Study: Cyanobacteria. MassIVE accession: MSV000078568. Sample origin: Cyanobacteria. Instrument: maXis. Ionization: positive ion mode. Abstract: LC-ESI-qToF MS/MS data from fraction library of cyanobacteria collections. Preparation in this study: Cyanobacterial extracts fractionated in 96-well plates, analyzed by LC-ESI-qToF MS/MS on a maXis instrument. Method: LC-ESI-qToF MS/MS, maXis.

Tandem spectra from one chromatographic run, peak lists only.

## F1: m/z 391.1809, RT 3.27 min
{"peak_list": [[125.067, 12], [149.021, 13], [182.090, 12], [205.086, 14], [208.085, 12], [233.115, 13], [247.135, 13], [293.145, 13], [303.159, 12], [319.225, 12], [335.201, 15], [345.166, 18], [373.199, 14], [389.193, 100]]}

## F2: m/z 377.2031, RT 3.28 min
{"peak_list": [[122.147, 14], [145.063, 14], [149.026, 15], [151.078, 14], [206.973, 17], [207.111, 15], [299.129, 14], [309.145, 17], [309.170, 17], [337.156, 21], [339.132, 14], [373.796, 14], [375.173, 28], [375.216, 100]]}

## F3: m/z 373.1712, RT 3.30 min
{"peak_list": [[145.100, 42], [157.102, 44], [160.066, 49], [169.103, 47], [187.107, 70], [199.101, 47], [263.148, 43], [273.186, 46], [289.115, 55], [291.111, 42], [292.202, 71], [319.229, 47], [357.135, 43], [371.182, 100]]}

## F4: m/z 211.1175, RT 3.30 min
{"peak_list": [[91.057, 9], [107.049, 25], [110.985, 7], [119.085, 12], [121.065, 19], [122.068, 7], [123.080, 36], [137.095, 39], [147.081, 17], [148.082, 7], [165.090, 100], [169.120, 13], [193.122, 16], [201.078, 9]]}

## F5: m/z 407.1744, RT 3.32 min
{"peak_list": [[198.095, 26], [205.084, 45], [211.095, 37], [219.098, 34], [225.108, 48], [247.132, 32], [275.123, 42], [276.134, 31], [291.117, 27], [305.138, 71], [319.152, 51], [373.160, 30], [391.211, 37], [405.187, 100]]}

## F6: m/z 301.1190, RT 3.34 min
{"peak_list": [[155.069, 65], [181.018, 82], [182.063, 55], [193.062, 76], [217.098, 58], [221.159, 53], [235.128, 54], [237.170, 69], [256.216, 53], [278.126, 57], [283.177, 79], [285.172, 100], [289.061, 59], [299.191, 71]]}

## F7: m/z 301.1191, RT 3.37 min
{"peak_list": [[127.057, 61], [143.088, 52], [160.093, 57], [162.975, 68], [187.115, 79], [208.054, 57], [253.164, 67], [258.248, 57], [259.074, 54], [261.082, 83], [265.182, 99], [269.912, 54], [283.085, 60], [299.198, 100]]}

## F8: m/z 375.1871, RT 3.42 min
{"peak_list": [[145.097, 10], [181.077, 12], [181.095, 9], [195.102, 17], [204.081, 10], [263.212, 9], [271.165, 12], [275.172, 9], [283.171, 9], [298.115, 9], [358.204, 13], [359.222, 9], [373.195, 100], [373.244, 9]]}

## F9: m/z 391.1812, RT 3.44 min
{"peak_list": [[173.095, 34], [175.110, 23], [192.110, 36], [205.083, 30], [206.089, 22], [233.115, 28], [245.113, 30], [246.117, 24], [329.210, 33], [345.170, 61], [346.170, 25], [347.185, 37], [373.203, 37], [389.196, 100]]}

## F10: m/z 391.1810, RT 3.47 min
{"peak_list": [[149.021, 32], [205.087, 32], [210.914, 27], [233.118, 32], [247.125, 27], [305.134, 36], [313.182, 37], [329.208, 27], [337.242, 34], [345.166, 39], [346.163, 27], [347.180, 66], [373.199, 32], [389.191, 100]]}

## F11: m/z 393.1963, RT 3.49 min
{"peak_list": [[149.058, 22], [175.075, 20], [177.091, 23], [205.081, 35], [237.106, 35], [247.128, 32], [305.137, 35], [329.173, 20], [329.208, 26], [331.219, 21], [345.169, 33], [347.186, 34], [375.215, 29], [391.209, 100]]}

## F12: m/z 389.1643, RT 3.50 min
{"peak_list": [[121.105, 43], [123.046, 40], [153.088, 63], [161.094, 46], [216.091, 46], [231.140, 45], [233.113, 60], [245.117, 53], [263.083, 40], [305.143, 100], [329.206, 54], [345.166, 51], [373.198, 51], [387.175, 100]]}

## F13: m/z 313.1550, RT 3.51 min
{"peak_list": [[129.068, 49], [131.090, 38], [139.078, 35], [201.089, 37], [203.147, 37], [204.084, 42], [207.143, 34], [217.145, 33], [229.081, 35], [233.113, 100], [235.119, 33], [237.125, 44], [247.129, 53], [297.182, 33]]}

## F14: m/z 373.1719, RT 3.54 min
{"peak_list": [[133.067, 49], [181.082, 91], [191.176, 50], [210.091, 58], [228.122, 54], [245.160, 75], [245.190, 54], [273.177, 62], [275.122, 52], [311.163, 80], [331.206, 57], [357.203, 79], [371.145, 70], [371.181, 100]]}

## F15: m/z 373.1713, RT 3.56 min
{"peak_list": [[161.098, 40], [180.105, 41], [181.083, 46], [185.123, 42], [215.107, 41], [223.102, 41], [246.098, 47], [260.173, 42], [327.157, 43], [336.181, 44], [338.972, 41], [357.202, 54], [359.217, 62], [371.181, 100]]}

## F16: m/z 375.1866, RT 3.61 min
{"peak_list": [[109.062, 14], [117.071, 10], [147.080, 14], [151.013, 9], [155.089, 9], [199.109, 11], [210.085, 9], [261.153, 9], [261.240, 8], [273.141, 10], [296.171, 9], [357.202, 12], [359.217, 12], [373.198, 100]]}

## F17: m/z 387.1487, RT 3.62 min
{"peak_list": [[95.083, 46], [119.084, 50], [167.070, 49], [171.114, 46], [177.089, 79], [213.089, 47], [218.023, 53], [239.108, 100], [308.973, 69], [337.242, 59], [339.170, 56], [341.070, 47], [341.139, 49], [372.268, 47]]}

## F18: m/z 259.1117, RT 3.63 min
{"peak_list": [[133.024, 47], [143.105, 48], [147.117, 45], [156.061, 54], [174.078, 44], [174.157, 44], [177.165, 46], [178.923, 46], [197.975, 47], [213.179, 46], [226.098, 52], [239.160, 51], [257.102, 100], [257.253, 43]]}

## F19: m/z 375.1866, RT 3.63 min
{"peak_list": [[105.078, 17], [137.018, 18], [151.110, 16], [153.130, 19], [157.102, 17], [169.103, 20], [170.090, 18], [179.034, 18], [185.101, 16], [208.120, 19], [278.229, 19], [313.171, 26], [373.197, 100], [373.268, 31]]}

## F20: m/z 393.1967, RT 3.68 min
{"peak_list": [[189.126, 25], [207.100, 23], [221.119, 22], [237.109, 38], [263.162, 25], [307.152, 24], [309.168, 29], [331.216, 28], [345.169, 28], [347.187, 32], [373.202, 23], [375.209, 47], [377.240, 28], [391.211, 100]]}

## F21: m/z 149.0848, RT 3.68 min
{"peak_list": [[62.091, 19], [98.959, 15], [107.069, 17], [107.084, 27], [116.006, 28], [120.080, 16], [130.012, 18], [130.123, 13], [134.096, 21], [135.103, 100], [136.105, 42]]}

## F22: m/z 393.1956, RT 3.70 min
{"peak_list": [[121.098, 27], [123.039, 29], [177.099, 32], [179.071, 27], [237.112, 48], [305.134, 49], [306.137, 29], [307.149, 30], [313.181, 28], [319.191, 28], [329.177, 34], [347.181, 37], [375.208, 41], [391.209, 100]]}

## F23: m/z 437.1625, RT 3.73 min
{"peak_list": [[177.133, 71], [185.106, 45], [200.062, 39], [209.123, 42], [217.074, 41], [255.134, 41], [291.125, 45], [311.841, 48], [319.195, 42], [340.155, 41], [353.261, 41], [404.269, 42], [434.221, 62], [435.238, 100]]}

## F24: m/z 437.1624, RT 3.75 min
{"peak_list": [[170.113, 55], [175.006, 57], [183.122, 59], [205.046, 62], [208.075, 59], [233.146, 62], [235.091, 57], [261.095, 56], [275.154, 59], [303.161, 56], [361.162, 79], [373.207, 83], [434.220, 70], [435.232, 100]]}

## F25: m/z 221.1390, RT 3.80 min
{"peak_list": [[118.932, 46], [133.101, 99], [134.981, 42], [143.052, 42], [151.077, 97], [161.133, 100], [162.973, 55], [163.137, 71], [177.088, 45], [185.987, 48], [198.117, 59], [200.930, 46], [211.107, 42], [219.135, 70]]}

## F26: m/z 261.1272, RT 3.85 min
{"peak_list": [[116.036, 53], [121.061, 46], [159.121, 69], [169.105, 40], [174.057, 45], [179.959, 40], [180.074, 51], [181.076, 40], [210.108, 41], [213.063, 53], [220.098, 47], [222.098, 45], [258.146, 44], [259.130, 100]]}

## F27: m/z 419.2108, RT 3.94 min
{"peak_list": [[149.022, 19], [167.037, 12], [178.093, 12], [189.111, 12], [285.152, 12], [305.138, 11], [331.148, 13], [333.160, 17], [342.872, 14], [373.191, 13], [399.211, 14], [416.208, 14], [417.157, 16], [417.222, 100]]}

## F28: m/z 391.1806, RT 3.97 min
{"peak_list": [[121.101, 60], [205.087, 45], [213.130, 52], [239.151, 51], [245.116, 59], [247.126, 48], [249.112, 98], [289.142, 74], [305.136, 100], [306.140, 64], [315.156, 48], [345.171, 56], [373.202, 59], [389.193, 73]]}

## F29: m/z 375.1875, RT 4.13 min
{"peak_list": [[188.061, 20], [202.145, 21], [217.148, 19], [219.093, 19], [229.131, 25], [233.114, 45], [288.929, 25], [317.212, 26], [329.176, 100], [330.176, 24], [335.082, 21], [357.204, 32], [373.203, 83], [373.264, 20]]}

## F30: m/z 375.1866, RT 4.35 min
{"peak_list": [[136.042, 7], [147.123, 8], [161.074, 8], [195.124, 14], [221.121, 8], [227.103, 11], [229.127, 8], [247.130, 14], [291.197, 8], [295.172, 13], [301.167, 8], [357.205, 8], [364.721, 9], [373.198, 100]]}
